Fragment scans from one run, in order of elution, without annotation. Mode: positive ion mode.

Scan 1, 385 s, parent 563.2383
111.043:23
155.071:100
156.074:13
173.080:20
217.106:11
251.081:43
273.063:29
291.076:15
361.117:23
538.213:17
560.229:33
560.731:43
561.232:21
563.236:60

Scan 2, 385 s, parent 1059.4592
155.071:4
217.106:8
219.104:4
397.217:7
643.587:5
647.168:5
767.016:4
780.066:4
821.408:4
921.578:4
953.009:4
955.964:4
980.555:4
1059.460:100

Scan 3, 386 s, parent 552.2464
111.045:13
155.070:100
156.076:13
173.083:17
174.085:13
217.109:23
328.853:11
358.157:16
389.185:18
422.692:11
444.188:11
466.204:20
477.235:11
552.249:16

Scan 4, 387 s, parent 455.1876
87.041:4
114.098:6
136.063:4
141.022:4
172.097:5
173.076:6
182.978:4
240.071:5
292.946:4
328.828:5
338.005:4
365.979:5
376.691:5
455.188:100

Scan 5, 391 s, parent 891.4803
147.102:13
172.104:11
173.085:20
173.105:14
217.107:22
340.833:10
397.208:10
398.221:11
552.252:14
644.003:9
857.902:12
888.372:13
888.415:11
891.484:100

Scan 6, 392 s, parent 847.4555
111.046:8
147.100:8
155.073:6
164.939:6
177.115:6
191.089:6
208.112:6
365.964:7
478.039:6
512.249:7
622.260:6
688.038:6
844.317:6
847.453:100

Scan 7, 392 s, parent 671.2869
103.074:17
164.938:13
191.067:12
197.038:14
218.113:13
254.108:18
285.009:16
309.197:11
326.988:12
336.793:12
363.223:12
433.208:13
478.808:12
671.288:100

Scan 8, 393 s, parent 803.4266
103.078:7
135.091:7
148.109:8
155.069:8
217.107:9
385.177:7
397.213:9
398.221:9
426.243:7
429.265:7
442.121:6
544.756:6
604.773:6
803.425:100

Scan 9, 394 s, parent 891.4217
111.044:20
155.070:58
173.079:12
217.106:18
261.135:24
389.173:13
433.205:14
444.193:12
569.295:12
664.329:14
750.352:12
880.432:25
880.918:20
891.417:100

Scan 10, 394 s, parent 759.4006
103.075:6
146.093:4
147.047:4
155.074:4
174.095:4
407.228:5
442.247:4
446.009:3
482.758:4
507.710:4
559.005:5
644.015:12
745.339:5
759.401:100

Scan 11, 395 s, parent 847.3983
111.043:17
133.085:8
137.062:8
155.070:71
173.082:24
199.097:8
217.107:20
316.156:9
433.206:12
444.192:9
620.311:7
836.398:16
836.907:16
847.393:100

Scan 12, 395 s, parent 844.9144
111.044:12
155.071:100
156.073:14
173.081:22
208.105:24
217.106:47
261.134:12
316.152:12
389.180:19
433.208:12
434.216:10
836.401:24
836.904:29
837.401:16

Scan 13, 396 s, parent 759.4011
103.082:11
123.092:9
172.097:14
341.153:9
411.808:10
419.066:10
491.200:9
493.370:9
644.012:18
703.298:23
703.790:10
729.763:12
738.976:10
759.403:100

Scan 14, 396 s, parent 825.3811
111.045:12
155.071:43
173.081:18
208.104:9
217.107:21
316.148:7
433.203:9
444.197:7
706.841:9
792.876:7
814.386:15
814.887:11
815.393:9
825.381:100

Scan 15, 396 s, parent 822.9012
111.042:14
155.070:100
156.073:11
173.080:28
217.107:45
316.153:10
389.179:21
433.205:16
512.256:11
598.297:12
675.312:10
814.392:29
814.890:23
815.395:17

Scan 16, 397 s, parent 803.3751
111.044:8
155.071:41
173.081:14
208.101:5
217.109:7
316.149:5
433.204:8
477.228:5
576.774:5
792.369:9
792.874:11
793.373:6
793.875:7
803.365:100

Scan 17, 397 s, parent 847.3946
111.045:22
155.071:81
217.104:22
218.111:15
404.202:16
422.187:17
433.207:34
781.850:17
803.357:16
814.379:17
821.348:19
836.913:37
837.901:19
847.391:100

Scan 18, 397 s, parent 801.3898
111.045:14
155.070:100
173.082:29
217.108:23
261.133:21
316.150:17
336.151:10
389.180:16
433.205:15
552.257:10
576.284:14
792.372:20
792.880:18
793.881:10

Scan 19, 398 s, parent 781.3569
111.042:12
129.057:7
155.071:53
173.081:23
208.102:12
217.108:14
261.136:14
336.148:9
477.228:7
662.318:6
770.367:6
770.862:7
771.370:7
781.351:100

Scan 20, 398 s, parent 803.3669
111.045:20
155.072:46
173.081:19
217.107:21
218.111:9
316.156:10
358.163:9
576.763:9
609.301:7
684.314:9
792.376:19
792.881:10
793.372:16
803.365:100

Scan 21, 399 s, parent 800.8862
89.064:20
111.045:22
155.072:100
173.082:34
174.084:21
217.107:38
261.136:27
389.183:28
444.192:20
576.287:24
685.330:20
772.353:20
792.378:24
792.872:38

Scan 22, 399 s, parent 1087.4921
155.072:1
172.103:1
173.083:1
217.110:1
218.107:1
260.901:1
422.169:1
552.232:1
605.271:1
633.310:1
1065.524:1
1066.496:1
1067.510:1
1087.491:100

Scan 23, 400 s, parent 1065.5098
111.042:19
155.071:81
173.081:79
183.103:19
217.107:84
227.130:18
345.157:18
389.179:40
417.211:17
433.205:50
434.208:22
605.277:19
633.309:23
1065.509:100

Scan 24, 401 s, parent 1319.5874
155.071:1
173.082:1
217.109:1
668.281:2
668.779:1
669.277:1
1297.600:1
1298.607:1
1299.616:1
1300.604:1
1315.632:1
1319.588:100

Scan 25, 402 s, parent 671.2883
111.043:8
155.071:32
156.075:4
173.080:5
217.110:6
251.082:7
273.065:6
361.117:9
660.293:4
660.799:4
668.280:18
668.782:17
669.282:12
671.288:100

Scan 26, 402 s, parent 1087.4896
155.068:8
217.109:4
317.099:4
344.975:3
433.208:3
559.241:3
559.833:3
647.275:4
724.290:4
856.225:3
894.601:4
939.988:3
947.255:3
1087.493:100

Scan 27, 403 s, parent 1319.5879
155.071:1
173.080:1
217.108:1
433.207:1
668.279:1
668.780:1
669.281:1
1297.598:1
1298.604:1
1299.605:1
1300.610:1
1319.588:100

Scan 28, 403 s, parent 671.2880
111.045:4
155.071:24
173.081:8
217.107:6
251.081:7
361.118:11
430.166:4
660.797:4
661.294:4
668.279:18
668.781:11
669.284:6
669.416:7
671.288:100

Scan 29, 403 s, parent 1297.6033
155.071:100
156.074:10
173.080:25
217.108:48
261.132:16
345.154:8
371.169:9
389.181:17
390.183:8
433.208:40
605.280:12
649.304:12
1253.574:8
1297.603:52

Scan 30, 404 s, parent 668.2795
111.043:28
113.060:15
155.071:100
173.078:20
217.109:19
251.080:22
273.062:16
361.117:26
452.178:12
489.164:15
622.025:12
638.282:11
660.292:21
668.282:54

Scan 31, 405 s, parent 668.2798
101.064:44
103.076:37
107.969:37
155.069:86
168.881:37
173.081:45
236.084:39
251.075:63
344.145:41
372.178:41
622.024:100
660.293:47
666.315:46
668.289:61

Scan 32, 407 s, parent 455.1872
101.057:5
155.070:5
164.928:7
172.098:11
177.176:5
210.889:7
230.837:5
232.899:5
291.085:5
295.187:6
303.968:5
319.163:5
389.709:6
455.188:100

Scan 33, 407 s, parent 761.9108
103.076:100
155.072:29
266.997:43
283.988:36
284.971:28
285.010:77
285.975:26
286.014:40
287.009:49
287.996:26
312.021:34
360.183:26
360.780:27
407.222:28

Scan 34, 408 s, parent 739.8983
103.074:100
147.050:60
172.029:62
266.995:70
283.003:54
285.009:62
286.010:69
286.998:48
311.032:81
344.973:56
363.198:54
579.445:43
715.253:54
738.060:47

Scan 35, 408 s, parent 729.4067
103.075:52
147.102:17
240.852:16
266.997:35
268.977:16
285.009:100
286.011:25
287.007:26
303.019:16
311.022:16
319.175:16
407.217:18
451.249:22
495.281:16

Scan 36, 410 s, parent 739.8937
103.019:27
103.075:100
147.101:39
151.087:39
172.097:34
273.237:26
275.150:33
285.012:55
312.019:41
313.040:28
363.200:34
405.122:28
495.275:25
539.300:28

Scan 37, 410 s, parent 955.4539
155.070:100
156.073:22
217.107:57
261.132:26
371.172:21
389.183:21
433.207:19
512.249:20
944.445:25
944.958:16
945.458:19
945.938:19
952.451:20
952.939:17

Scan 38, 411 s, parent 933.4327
155.072:49
173.083:23
199.098:15
217.107:12
316.154:11
424.195:8
433.216:12
477.227:8
490.239:8
706.829:8
922.444:20
922.945:11
923.431:10
933.427:100

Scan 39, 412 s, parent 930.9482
103.078:31
155.070:100
156.073:34
172.096:29
173.081:81
217.106:47
261.138:53
287.146:31
424.199:29
433.205:67
706.834:30
922.443:33
922.932:49
923.431:33

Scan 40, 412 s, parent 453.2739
123.081:100
137.035:29
144.103:29
173.079:34
175.054:50
193.060:90
194.064:33
252.144:38
266.872:30
291.081:38
296.856:42
309.165:36
312.864:31
319.976:29

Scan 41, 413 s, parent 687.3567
102.071:25
103.077:90
117.092:22
147.101:66
155.067:25
177.117:32
189.099:28
267.002:38
268.000:49
268.979:32
285.009:100
286.006:83
311.022:44
363.200:34

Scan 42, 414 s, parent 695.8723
116.075:22
172.096:20
182.033:22
195.116:20
266.997:60
267.996:20
285.010:100
303.018:29
312.914:21
315.052:20
363.202:31
407.228:23
408.225:24
694.021:24

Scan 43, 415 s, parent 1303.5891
173.082:4
217.101:2
228.136:2
433.200:2
434.219:2
663.278:1
740.782:1
755.306:2
779.358:2
988.290:2
1077.743:1
1280.666:2
1282.655:1
1303.592:100

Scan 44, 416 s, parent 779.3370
111.044:5
155.070:24
156.074:4
173.082:8
217.108:4
361.113:3
660.798:3
768.346:7
768.843:9
769.338:4
776.330:15
776.831:11
777.337:9
779.337:100

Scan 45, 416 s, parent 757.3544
111.044:14
155.071:100
156.074:11
173.082:35
208.102:17
217.108:38
261.134:15
316.150:18
389.180:24
424.202:11
433.208:22
477.230:7
605.280:7
649.306:7

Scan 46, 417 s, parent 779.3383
111.044:6
155.071:24
156.075:6
173.080:5
217.107:7
552.251:3
660.805:3
768.343:4
768.846:4
769.345:5
776.328:15
776.829:6
777.335:8
779.339:100

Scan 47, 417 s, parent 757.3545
111.044:16
155.071:100
156.073:12
173.082:38
174.084:8
208.102:12
217.108:54
261.133:17
316.151:13
389.180:25
433.206:20
532.248:8
605.278:8
693.327:8

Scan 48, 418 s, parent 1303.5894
237.083:6
405.222:4
433.202:6
455.181:5
608.564:5
691.626:5
779.350:5
779.835:6
832.293:5
852.553:4
876.797:5
1070.120:4
1156.130:4
1303.589:100

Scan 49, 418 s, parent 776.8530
103.079:13
111.045:22
155.070:100
156.073:16
173.082:35
217.107:11
358.166:13
361.122:13
389.179:15
444.696:11
552.247:30
768.348:18
768.848:27
769.349:15

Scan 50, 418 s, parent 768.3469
111.041:32
155.071:100
156.076:14
173.081:30
217.108:21
218.114:20
265.110:13
358.154:14
389.175:20
433.208:24
552.243:27
552.742:12
764.378:16
768.345:32

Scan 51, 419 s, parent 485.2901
121.065:21
124.085:17
127.149:13
133.091:16
157.080:12
164.938:17
171.092:13
172.097:30
177.116:18
254.101:33
423.984:17
452.226:17
465.275:13
485.288:100

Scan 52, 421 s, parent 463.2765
89.059:18
91.056:21
119.054:19
121.066:19
133.086:36
169.085:32
243.134:20
247.213:17
262.122:17
268.118:18
342.958:23
395.808:18
407.196:29
463.275:100

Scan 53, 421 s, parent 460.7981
85.103:46
89.060:39
102.073:54
121.067:52
134.065:46
172.097:100
183.959:35
188.105:36
190.960:39
247.204:89
281.164:35
308.987:35
404.278:40
407.210:46

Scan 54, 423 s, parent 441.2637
87.046:27
156.073:21
162.096:25
177.017:19
200.101:39
230.116:19
243.118:20
271.167:21
272.838:19
341.917:19
375.197:19
382.797:20
400.809:25
441.260:100

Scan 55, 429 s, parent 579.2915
103.076:19
147.080:9
155.072:20
173.079:17
208.102:8
225.092:9
297.065:8
301.140:100
302.143:15
309.039:7
346.174:7
402.038:7
475.971:8
577.379:10

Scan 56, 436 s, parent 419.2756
82.945:7
112.049:6
141.074:7
171.065:11
178.993:6
202.107:8
218.989:7
219.026:7
221.133:10
233.072:6
251.103:6
303.152:6
417.273:6
419.276:100

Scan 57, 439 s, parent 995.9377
155.070:37
156.073:9
172.100:8
173.079:11
316.150:10
389.180:8
433.206:14
981.769:8
984.944:10
985.933:8
986.450:7
993.432:22
993.534:9
995.937:100

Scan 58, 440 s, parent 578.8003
103.076:100
104.080:24
105.014:23
147.071:23
173.100:36
177.045:30
283.032:47
285.010:93
297.047:62
301.044:23
301.133:30
341.018:23
344.023:35
389.207:26

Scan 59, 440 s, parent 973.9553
101.061:11
155.072:95
156.075:18
173.082:36
208.104:14
217.108:100
261.135:28
371.166:14
389.179:38
433.205:29
434.210:14
477.231:26
605.279:30
649.309:16

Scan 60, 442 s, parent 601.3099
103.076:100
133.084:61
147.100:92
177.109:70
283.025:65
285.007:98
286.013:65
287.005:63
297.048:81
319.187:57
359.027:84
408.225:64
433.240:65
451.246:66

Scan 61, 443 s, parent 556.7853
77.007:31
103.074:54
147.046:64
147.100:59
164.034:39
172.098:48
283.031:77
285.007:75
286.010:35
287.009:43
297.044:100
298.039:35
341.017:45
407.221:57

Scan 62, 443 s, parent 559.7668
103.075:29
133.987:18
147.101:26
155.036:14
156.943:14
164.923:14
209.117:15
285.009:24
286.008:16
297.044:20
309.048:17
319.171:21
451.246:13
559.765:100

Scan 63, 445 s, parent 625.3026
393.970:5
475.992:4
477.988:4
540.005:14
541.009:4
558.015:6
622.029:100
623.030:29
625.302:6

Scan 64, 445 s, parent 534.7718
103.078:48
147.047:49
151.086:45
177.112:35
257.139:41
267.000:61
283.035:53
285.007:65
286.008:31
297.045:100
298.056:64
309.042:37
359.021:33
525.135:36

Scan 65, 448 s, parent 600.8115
103.077:53
147.050:53
147.102:51
151.086:42
177.035:44
191.072:36
195.111:39
266.998:57
285.007:39
297.050:100
298.042:53
309.043:38
345.188:35
389.213:34

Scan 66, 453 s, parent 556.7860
103.076:79
147.046:47
164.928:46
172.098:59
283.031:53
285.008:81
286.011:69
297.047:100
298.045:52
309.044:64
341.072:36
495.275:47
496.290:41
554.202:34

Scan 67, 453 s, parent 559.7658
103.077:20
172.100:13
189.117:13
206.009:14
267.000:11
285.012:22
286.012:19
297.049:18
298.047:13
309.047:16
354.980:13
495.288:11
557.797:14
559.764:100

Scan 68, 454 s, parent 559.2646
77.006:19
89.058:15
103.076:65
107.969:21
191.075:16
231.119:18
283.034:21
297.044:25
315.123:16
359.050:21
496.275:20
515.304:18
539.307:32
559.265:100

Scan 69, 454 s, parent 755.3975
80.949:26
103.076:100
104.083:24
147.045:29
147.107:25
151.078:34
301.077:24
346.990:26
359.023:63
458.043:24
495.303:25
539.295:38
644.011:45
747.257:27

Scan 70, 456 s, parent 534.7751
103.077:74
120.992:33
164.930:60
172.097:52
266.998:53
282.275:34
283.034:38
285.011:69
297.045:100
298.050:67
299.048:50
309.045:67
385.134:33
495.274:39

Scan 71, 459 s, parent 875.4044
103.074:12
115.966:7
147.099:9
197.088:6
222.116:6
297.045:9
298.050:6
299.045:7
312.924:6
425.201:7
449.720:6
705.044:7
873.513:9
875.410:100

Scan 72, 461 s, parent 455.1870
88.996:12
91.056:12
120.078:10
141.072:10
164.924:21
172.098:27
198.996:9
225.056:12
247.171:9
249.113:10
295.057:10
309.158:9
321.105:9
455.189:100

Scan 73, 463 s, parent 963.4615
103.076:10
107.965:8
147.049:7
147.105:13
265.073:7
297.042:10
298.052:10
387.201:7
637.589:7
686.058:7
878.681:7
878.852:7
960.518:9
963.458:100

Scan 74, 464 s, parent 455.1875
118.920:10
123.093:9
142.020:9
156.956:8
164.924:20
172.094:10
240.081:8
255.108:7
287.167:7
306.852:8
327.380:8
357.047:8
426.217:7
455.190:100

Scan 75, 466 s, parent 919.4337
103.078:17
115.961:9
132.999:8
145.072:10
147.056:7
147.105:6
173.100:8
231.129:6
254.099:8
297.046:12
299.041:13
390.746:7
917.549:6
919.437:100

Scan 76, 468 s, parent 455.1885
99.084:9
103.076:8
140.070:10
156.961:8
161.067:9
172.092:21
174.912:8
205.018:9
225.047:8
240.935:8
287.854:8
325.204:8
353.165:8
455.188:100

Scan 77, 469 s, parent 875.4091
62.007:7
103.075:17
111.065:6
147.100:7
254.101:13
255.103:7
297.044:6
299.049:9
314.964:7
493.723:7
526.877:6
572.150:6
872.781:6
875.407:100

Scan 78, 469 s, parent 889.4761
103.077:6
191.075:5
195.056:3
221.086:4
239.092:6
242.106:4
254.100:5
315.207:4
344.986:4
663.270:4
885.514:5
887.391:4
887.526:5
889.478:100

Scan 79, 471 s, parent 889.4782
103.075:12
151.083:7
153.087:7
168.060:7
229.101:7
268.101:10
415.041:8
563.140:8
830.327:7
886.527:7
887.397:11
887.525:11
887.572:13
889.479:100

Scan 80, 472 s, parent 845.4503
103.075:5
133.083:2
147.101:3
172.098:3
207.092:2
240.091:4
241.093:2
264.122:2
477.787:2
841.487:4
842.502:3
843.486:2
843.937:2
845.451:100

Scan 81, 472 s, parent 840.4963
103.077:69
133.084:32
147.048:29
147.102:53
159.101:25
191.069:13
207.085:30
221.085:78
222.085:17
235.100:16
239.095:100
240.095:23
251.114:23
840.499:74

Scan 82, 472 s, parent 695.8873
103.076:100
107.969:29
133.083:34
145.033:32
145.067:32
147.049:56
164.927:38
173.097:38
224.037:31
225.042:78
434.242:31
539.310:32
543.986:30
694.379:37

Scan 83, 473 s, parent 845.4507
103.075:33
128.070:7
173.103:10
206.132:7
223.093:7
239.106:8
241.086:7
253.181:8
267.061:8
542.299:7
608.417:7
843.503:7
843.567:7
845.451:100

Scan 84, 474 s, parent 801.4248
103.077:2
104.081:1
147.100:1
195.120:1
223.079:2
241.093:2
280.127:1
311.137:1
374.791:2
797.476:1
798.469:3
798.981:1
799.468:2
801.424:100

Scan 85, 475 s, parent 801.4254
103.075:4
147.045:2
148.109:2
212.106:1
222.088:2
239.094:1
240.097:2
241.091:2
254.099:1
603.234:1
797.471:3
798.480:2
799.473:2
801.426:100

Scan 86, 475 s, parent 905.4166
132.106:5
147.100:9
172.099:7
251.058:5
281.047:6
282.055:7
299.061:7
300.064:12
301.056:13
901.464:6
902.464:7
903.467:6
903.522:5
905.418:100

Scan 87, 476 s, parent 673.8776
103.076:100
129.066:48
147.047:99
147.101:50
151.082:64
173.096:62
177.114:60
191.071:50
225.044:43
285.009:40
299.064:58
389.210:59
671.294:57
672.296:45

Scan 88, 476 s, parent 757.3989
87.048:1
103.075:5
147.099:2
188.034:1
191.074:2
223.081:2
240.103:2
241.093:2
254.098:2
265.113:2
644.008:3
754.449:2
755.447:2
757.399:100

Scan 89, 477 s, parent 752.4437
103.076:100
133.086:21
147.048:16
147.101:65
159.100:16
207.090:29
221.086:68
222.085:22
239.095:76
240.096:23
251.114:28
263.115:18
265.110:18
752.447:88

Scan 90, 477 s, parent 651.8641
103.075:100
104.078:33
147.046:37
147.102:55
151.088:32
173.094:27
191.077:30
225.041:31
295.080:25
300.069:27
311.093:29
339.103:23
482.181:23
539.301:20

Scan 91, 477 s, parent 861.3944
103.074:5
147.101:4
225.041:4
281.049:7
282.051:6
283.050:7
299.061:8
300.061:8
301.062:6
302.062:4
857.428:3
858.435:4
859.448:5
861.392:100

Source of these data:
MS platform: maXis
Run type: blank
Method: C18 reversed phase, positive mode, LC-MS/MS, maXis Impact
Title: Swab background analysis of catchall buccal swabs
Repository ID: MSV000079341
